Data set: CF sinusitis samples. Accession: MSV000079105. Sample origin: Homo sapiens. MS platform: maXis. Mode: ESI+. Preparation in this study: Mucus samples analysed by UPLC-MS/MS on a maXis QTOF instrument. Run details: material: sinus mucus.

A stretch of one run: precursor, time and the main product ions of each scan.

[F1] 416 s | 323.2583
peak_mz;rel. int.
95.085;426
104.105;338
105.065;360
111.043;426
112.991;999
121.094;397
126.003;411
135.118;455
136.933;433
139.118;470
153.041;433
162.942;463
166.072;367
167.038;500
167.144;375
172.946;397
176.977;411
177.173;360
178.168;345
181.027;397
181.155;360
191.180;419
195.107;389
196.185;382
198.971;691
240.850;375
241.199;367
250.873;367
260.875;411
267.917;624
285.181;375
290.909;478
297.899;404
304.927;382
306.817;419
318.880;404

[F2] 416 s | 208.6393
peak_mz;rel. int.
97.967;576
109.084;576
109.099;432
119.012;477
121.101;657
124.988;612
125.098;576
125.988;477
131.970;666
135.118;450
138.128;414
139.012;477
144.000;567
149.029;423
149.136;963
151.004;441
161.961;999
163.149;495
167.036;414
171.046;639
174.019;423
176.974;540
181.054;819
182.024;441
182.059;414
185.054;630
188.971;441
191.177;450
195.070;846
195.918;450
199.063;900
204.062;459
205.058;513

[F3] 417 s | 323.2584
peak_mz;rel. int.
100.992;432
105.069;457
107.086;584
108.085;398
112.987;474
118.923;474
121.101;390
127.033;491
136.931;999
144.010;491
144.930;559
154.945;449
161.964;381
163.149;576
172.952;440
175.954;500
177.910;457
179.976;593
184.073;415
186.222;703
188.914;500
190.119;415
193.081;491
210.969;855
216.925;372
216.974;398
218.887;423
220.081;457
231.934;423
234.908;406
255.872;423
263.922;533
279.100;372
283.888;406
285.167;390
290.160;398

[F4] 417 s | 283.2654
peak_mz;rel. int.
86.960;522
91.055;431
95.081;458
105.076;458
109.101;706
111.087;458
118.922;550
120.956;458
121.103;999
140.117;532
143.141;422
144.000;422
149.134;422
172.957;623
184.076;706
188.919;486
192.962;477
196.930;541
198.915;495
201.944;486
206.906;522
216.921;477
221.000;495
221.868;596
221.927;458
234.898;532
243.902;541
244.898;532
249.007;486
250.976;578
251.921;724
253.046;467
261.985;550
262.927;550
265.148;861
272.135;513

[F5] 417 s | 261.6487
peak_mz;rel. int.
107.086;312
124.975;518
137.136;473
147.965;294
154.937;357
155.036;384
158.094;464
160.927;580
162.956;401
171.036;482
173.932;624
174.944;410
180.955;562
182.984;571
194.902;508
197.050;508
198.915;384
198.960;544
200.921;999
200.928;794
216.924;473
218.939;990
218.963;223
219.932;392
220.941;776
221.157;303
221.933;500
223.091;232
224.964;767
225.117;482
226.906;312
235.097;526
236.948;937
237.948;803
238.951;437
254.961;606

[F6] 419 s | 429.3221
peak_mz;rel. int.
121.968;52
136.924;53
152.947;49
162.946;54
213.162;43
216.945;42
223.927;62
240.924;45
246.079;55
261.155;53
276.887;45
283.084;44
285.204;51
294.900;53
306.915;42
308.878;45
311.296;114
312.916;59
313.040;59
322.215;47
324.918;47
337.672;62
339.217;81
340.225;59
356.839;56
357.175;45
359.243;48
360.126;52
360.818;42
368.858;45
370.886;48
371.838;45
373.020;53
384.340;54
387.370;60
429.322;999

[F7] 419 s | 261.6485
peak_mz;rel. int.
124.975;221
125.940;159
131.002;166
134.945;221
136.936;221
147.116;80
158.022;176
162.930;173
167.917;214
168.043;138
170.963;162
175.010;149
175.047;35
188.102;221
194.949;197
198.960;162
200.927;190
202.927;200
203.940;180
212.941;159
218.941;999
219.983;176
220.926;183
222.200;204
231.925;104
234.962;214
236.951;484
237.750;59
237.949;138
238.940;176
240.955;214
250.942;149
254.961;328
256.962;183
259.960;197

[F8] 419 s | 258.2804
peak_mz;rel. int.
105.077;191
131.089;354
133.980;182
152.011;239
159.929;172
173.114;196
178.928;306
180.914;282
182.914;282
185.049;225
186.925;253
190.130;258
194.917;440
195.909;191
198.917;258
199.915;215
200.927;999
202.941;205
208.915;330
210.913;306
212.924;215
216.932;253
218.940;320
219.942;196
230.932;258
232.152;148
234.940;526
235.937;182
236.949;473
237.943;177
238.877;301
241.066;163
252.953;287
252.960;220
252.971;277
254.960;473

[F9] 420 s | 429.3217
peak_mz;rel. int.
90.981;61
162.946;91
166.173;75
180.964;61
187.173;61
194.988;59
214.921;55
226.950;88
228.979;50
253.141;51
262.923;60
264.863;74
265.262;63
276.847;59
277.891;73
279.040;55
285.914;60
294.903;65
297.872;71
298.934;55
311.057;65
311.293;349
321.380;72
339.188;73
339.229;72
345.237;68
352.885;68
356.266;64
368.212;67
370.875;63
388.899;60
390.396;57
406.252;59
410.309;51
416.245;61
429.322;999

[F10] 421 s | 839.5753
peak_mz;rel. int.
314.086;375
315.075;375
327.910;142
361.283;500
534.791;283
637.777;425
646.765;291
651.206;191
654.740;341
656.738;500
657.697;458
687.211;291
690.742;516
692.742;508
703.163;450
705.751;208
706.190;491
706.713;400
710.714;275
737.690;166
748.371;200
753.580;108
755.652;491
776.578;250
779.198;291
793.098;258
823.287;241
835.564;158
835.668;183
836.658;191
837.677;266
839.565;999

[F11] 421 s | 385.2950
peak_mz;rel. int.
102.921;211
123.040;178
133.085;171
140.110;194
144.028;218
144.889;211
162.943;168
163.032;191
174.947;168
184.076;137
192.959;127
205.090;248
207.138;131
219.093;188
228.907;184
247.201;158
249.922;194
256.184;154
272.158;154
276.890;134
279.862;137
284.331;148
284.879;141
312.371;158
314.909;134
322.905;184
329.891;205
335.245;191
339.195;158
340.887;228
343.877;161
346.940;168
347.864;389
357.228;164
372.863;225
385.295;999

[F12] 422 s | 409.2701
peak_mz;rel. int.
109.101;381
184.078;397
224.917;359
238.951;503
277.918;420
292.916;351
300.923;412
312.920;366
313.847;351
313.896;359
318.099;389
318.871;488
321.166;458
332.822;374
334.863;480
337.212;473
339.159;359
339.228;450
341.222;351
344.376;519
345.377;343
357.232;351
359.168;351
359.262;442
364.175;420
366.884;351
368.380;389
370.875;999
370.971;442
388.170;351
389.178;351
401.249;450
406.268;503
407.267;442
407.298;488
409.268;785

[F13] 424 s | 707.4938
peak_mz;rel. int.
133.090;64
164.195;26
184.074;102
217.074;43
236.108;48
248.947;23
293.226;54
347.771;46
367.247;36
367.289;53
370.028;41
389.056;33
438.701;59
445.027;41
448.851;26
460.824;52
494.808;44
498.001;39
526.863;31
527.333;58
532.373;60
546.726;22
556.270;47
558.746;58
594.780;48
596.747;48
600.204;39
610.089;36
620.763;69
632.786;54
662.893;40
698.879;30
704.546;35
705.323;45
707.495;999

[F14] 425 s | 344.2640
peak_mz;rel. int.
97.098;342
104.110;277
109.103;374
111.112;380
115.057;297
116.052;309
120.013;438
131.004;271
134.947;329
135.171;116
162.953;284
180.949;445
181.102;271
198.968;367
233.093;425
240.272;999
241.283;284
246.892;284
247.051;45
248.941;161
253.265;342
255.210;561
257.792;148
260.859;528
262.927;477
283.898;432
287.862;464
298.258;780
298.900;271
299.261;264
300.889;239
316.858;71
319.083;290
322.877;387

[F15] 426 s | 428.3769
peak_mz;rel. int.
110.105;157
111.081;148
115.082;169
124.118;194
125.095;166
126.137;181
144.103;526
146.996;206
158.931;160
161.048;234
164.017;194
229.072;151
251.949;160
264.274;157
285.292;151
290.920;154
294.899;194
304.344;212
304.868;295
305.317;200
311.310;157
312.915;227
320.895;157
323.152;200
328.162;157
332.862;151
337.215;178
343.841;200
344.845;157
349.224;151
350.385;218
368.885;221
371.308;157
387.833;148
408.332;191
428.383;999

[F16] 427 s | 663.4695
peak_mz;rel. int.
142.027;115
184.073;101
198.085;94
204.085;122
256.911;91
280.875;84
283.114;70
297.172;138
307.114;82
308.011;136
308.035;80
343.225;145
344.228;68
404.865;127
414.383;103
456.311;94
476.867;89
493.799;117
513.227;157
514.763;73
536.970;103
540.795;145
547.122;138
549.251;117
552.867;164
553.518;96
565.163;89
574.808;108
596.782;52
602.322;82
602.752;73
616.336;91
655.016;122
657.049;89
659.439;94
663.473;999

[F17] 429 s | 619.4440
peak_mz;rel. int.
184.073;41
202.952;51
229.142;40
262.920;50
302.877;40
321.248;45
325.866;32
343.225;42
377.025;47
410.809;39
414.873;36
414.902;40
424.848;55
434.858;50
438.830;36
441.314;35
456.303;52
457.979;61
476.307;44
477.998;43
488.793;55
506.784;50
510.276;39
515.283;51
520.882;36
536.859;37
539.777;45
544.811;34
551.310;37
554.272;36
554.839;40
555.120;36
566.787;37
608.271;34
616.313;33
619.446;999

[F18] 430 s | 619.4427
peak_mz;rel. int.
133.085;195
198.957;150
215.035;262
217.123;202
256.882;123
277.172;195
291.229;210
322.283;236
339.247;243
348.150;243
381.198;176
382.871;198
390.864;206
425.353;150
437.198;187
446.325;168
446.863;120
448.881;116
459.254;168
460.850;146
464.772;176
467.819;176
494.817;142
500.798;135
504.381;116
508.789;150
525.192;150
537.768;191
541.115;176
549.163;161
554.745;123
559.071;127
594.358;168
594.824;142
617.153;165
619.444;999

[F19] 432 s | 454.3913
peak_mz;rel. int.
109.101;500
141.167;377
144.099;532
146.984;467
152.952;491
162.946;418
177.157;467
206.117;491
223.959;434
254.937;385
265.203;532
274.171;622
292.916;401
304.833;401
310.885;393
314.859;663
321.219;450
324.190;377
337.211;999
337.380;524
341.869;442
364.335;606
369.837;401
373.224;540
374.875;393
378.859;442
394.196;467
395.316;385
396.313;385
412.218;410
413.266;385
415.839;450
416.870;614
418.855;434
448.847;450
454.396;811

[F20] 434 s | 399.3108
peak_mz;rel. int.
109.107;129
111.116;97
135.003;91
150.950;129
158.936;97
171.138;75
181.024;99
184.071;103
194.934;87
198.971;135
202.952;93
217.109;89
218.104;99
224.905;125
247.111;95
258.883;117
277.938;83
279.862;79
286.311;93
291.929;111
292.905;131
299.158;83
299.189;91
299.909;139
304.889;95
306.744;111
309.875;131
310.878;136
312.846;119
314.337;109
322.380;109
330.893;117
333.363;97
354.349;91
379.894;87
399.311;999

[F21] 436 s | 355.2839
peak_mz;rel. int.
97.991;526
114.054;333
153.122;140
158.931;464
179.925;535
180.037;289
194.910;131
200.930;491
201.124;333
212.920;999
222.910;368
223.918;412
230.923;430
249.941;394
252.888;631
269.149;447
272.884;999
273.704;272
274.910;517
276.890;245
285.164;386
288.937;631
294.897;219
294.918;570
308.926;210
330.924;430
331.893;324
355.281;482

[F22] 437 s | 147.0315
peak_mz;rel. int.
97.959;373
103.956;252
105.012;221
105.952;252
106.003;999
106.967;384
119.075;268
120.943;216
122.018;126
124.016;347
131.963;268
132.070;305
134.100;310
135.106;568
136.975;210

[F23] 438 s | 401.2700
peak_mz;rel. int.
102.091;149
104.063;172
104.106;137
123.040;155
135.016;149
136.931;166
137.136;146
184.073;155
186.047;152
198.965;172
201.085;175
214.915;170
224.955;140
241.038;164
258.044;199
291.902;149
295.212;140
298.900;175
299.185;178
300.192;155
304.865;164
313.212;170
314.885;166
321.227;211
324.868;155
331.212;199
340.225;178
341.361;166
341.895;170
352.822;158
358.357;184
373.863;208
376.890;155
384.688;140
399.268;175
399.314;999

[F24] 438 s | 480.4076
peak_mz;rel. int.
95.087;596
104.106;403
111.116;495
133.102;477
138.100;522
139.104;477
151.112;440
153.063;532
153.134;641
157.050;532
162.941;486
174.150;798
184.068;403
230.938;541
240.115;559
267.282;403
291.239;422
307.927;623
308.327;403
313.152;422
315.891;632
316.985;394
327.283;614
334.913;422
339.291;431
349.324;486
353.259;449
354.873;422
355.838;467
366.869;422
378.688;697
399.254;486
402.007;486
410.878;440
471.165;403
480.401;999

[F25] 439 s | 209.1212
peak_mz;rel. int.
97.991;435
99.042;487
115.968;529
116.932;359
124.975;154
125.987;444
127.990;495
128.985;623
132.105;487
135.090;316
140.957;418
143.995;478
146.034;359
149.012;999
149.107;572
157.944;563
158.971;845
160.925;239
162.941;470
164.101;145
164.175;111
168.954;359
171.039;230
177.107;222
184.952;879
186.919;470
186.938;324
186.971;845
193.960;427
194.907;94
204.984;333
207.029;461

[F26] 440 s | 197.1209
peak_mz;rel. int.
116.930;147
120.930;37
131.013;180
134.940;187
135.941;117
136.929;164
138.952;351
138.974;197
139.956;117
140.048;137
140.960;378
143.086;204
143.949;200
144.000;274
147.957;120
149.017;257
152.949;167
156.963;237
157.965;230
158.972;371
172.110;154
174.973;999
174.994;57
175.782;47
175.830;124
175.974;210
176.982;184
177.054;70
178.984;224
181.992;134
182.979;241
185.922;130
192.984;184
194.916;67

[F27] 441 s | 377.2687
peak_mz;rel. int.
127.102;333
138.044;376
139.016;311
157.018;263
162.948;258
182.011;285
200.918;269
211.938;344
232.929;236
236.904;344
238.960;403
258.876;285
269.930;285
274.902;333
276.891;435
278.901;247
281.165;247
294.902;999
296.902;510
297.185;269
297.899;306
304.872;220
308.904;338
312.914;612
314.922;258
316.880;591
330.394;285
330.932;628
331.930;290
332.917;226
333.149;295
334.312;376
337.011;328
345.651;290
352.923;226
356.881;226

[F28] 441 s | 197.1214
peak_mz;rel. int.
107.084;161
114.092;199
119.888;87
120.952;168
124.045;157
129.116;185
129.981;178
134.945;157
138.952;541
138.981;241
140.959;143
143.949;238
149.058;227
156.963;999
157.957;140
157.984;42
158.969;423
158.994;248
161.961;199
168.973;182
170.963;147
174.975;657
175.020;112
175.975;171
176.979;506
177.849;73
178.984;206
186.050;150
192.984;398
193.086;45
193.983;147
194.905;115
194.991;147
197.125;154

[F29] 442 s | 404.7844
peak_mz;rel. int.
95.085;651
104.108;568
124.948;641
151.072;440
158.959;486
184.072;449
240.927;458
243.175;486
262.256;513
264.281;522
301.337;706
313.206;486
315.078;522
319.206;467
320.197;522
323.231;513
330.926;467
331.216;495
333.891;532
337.215;760
338.210;467
338.913;788
342.893;999
344.871;440
345.133;477
355.203;486
356.217;440
357.826;504
360.890;486
364.253;532
364.821;770
369.210;522
373.270;760
376.245;697
382.260;770
385.285;742

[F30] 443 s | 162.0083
peak_mz;rel. int.
115.055;350
117.055;444
119.075;521
120.085;333
132.082;572
134.094;999
135.105;837
138.096;452
138.967;452
142.989;640
145.953;444
148.112;461
